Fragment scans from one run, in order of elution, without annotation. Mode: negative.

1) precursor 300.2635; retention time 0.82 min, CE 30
mz: 283.2616, 254.2175, 45.9939, 253.2157, 78.9196, 80.9196, 254.2305, 57.0339
Relative: 100, 55, 42, 29, 21, 18, 11, 5

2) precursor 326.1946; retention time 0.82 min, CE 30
mz: 78.9179, 80.9160, 79.9607, 294.1731, 253.2191, 59.0151, 45.9925
Relative: 100, 13, 10, 6, 6, 3, 2

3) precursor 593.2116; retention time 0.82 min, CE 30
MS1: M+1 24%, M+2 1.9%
mz: 80.9171, 78.9192, 406.2613
Relative: 100, 10, 3

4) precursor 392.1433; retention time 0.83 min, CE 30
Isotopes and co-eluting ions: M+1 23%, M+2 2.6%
mz: 142.0500, 78.9206, 80.9184, 98.0630, 112.0421, 154.0516, 177.0692
Relative: 100, 3, 2, 2, 2, 2, 1

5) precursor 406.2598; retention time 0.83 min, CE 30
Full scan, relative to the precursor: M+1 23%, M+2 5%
mz: 406.2611, 79.9568
Relative: 100, 1

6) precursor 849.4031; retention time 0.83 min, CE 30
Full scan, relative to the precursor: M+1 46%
mz: 78.9192, 80.9171, 753.5612, 755.5742, 304.2322, 753.6191, 755.6168, 754.5616, 752.5569, 303.2339
Relative: 100, 97, 96, 21, 5, 2, 2, 2, 2, 2

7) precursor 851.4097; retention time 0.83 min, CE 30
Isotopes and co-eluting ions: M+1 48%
mz: 80.9171, 78.9189, 755.5712, 757.5795, 851.4187, 777.5673, 754.5721, 753.5636
Relative: 100, 31, 14, 5, 3, 2, 1, 1

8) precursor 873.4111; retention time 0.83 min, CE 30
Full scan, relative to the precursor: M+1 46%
mz: 78.9192, 779.5717, 777.5632, 873.4207
Relative: 100, 8, 3, 2

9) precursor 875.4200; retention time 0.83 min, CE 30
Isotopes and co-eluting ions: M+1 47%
mz: 78.9193, 80.9175, 781.5939, 779.5824, 875.4147, 779.5446
Relative: 100, 74, 11, 9, 7, 1

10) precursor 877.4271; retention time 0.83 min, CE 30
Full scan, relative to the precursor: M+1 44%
mz: 80.9173, 78.9190, 781.5933, 877.4293, 780.5714, 783.5950
Relative: 100, 25, 11, 6, 1, 1

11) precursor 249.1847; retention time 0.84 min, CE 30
mz: 248.9795
Relative: 100

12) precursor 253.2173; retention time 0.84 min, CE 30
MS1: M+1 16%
mz: 253.2170, 78.9177
Relative: 100, 2

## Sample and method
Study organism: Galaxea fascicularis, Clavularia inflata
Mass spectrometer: ABI Sciex 6600 TripleTOF
Run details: method: HILIC, negative mode; treatment: control (27 °C); time: 72 h; material: whole coral holobiont; chromatography: HILIC; ACQUITY UPLC BEH Amide (100 x 2.1mm,1.7um)
Title: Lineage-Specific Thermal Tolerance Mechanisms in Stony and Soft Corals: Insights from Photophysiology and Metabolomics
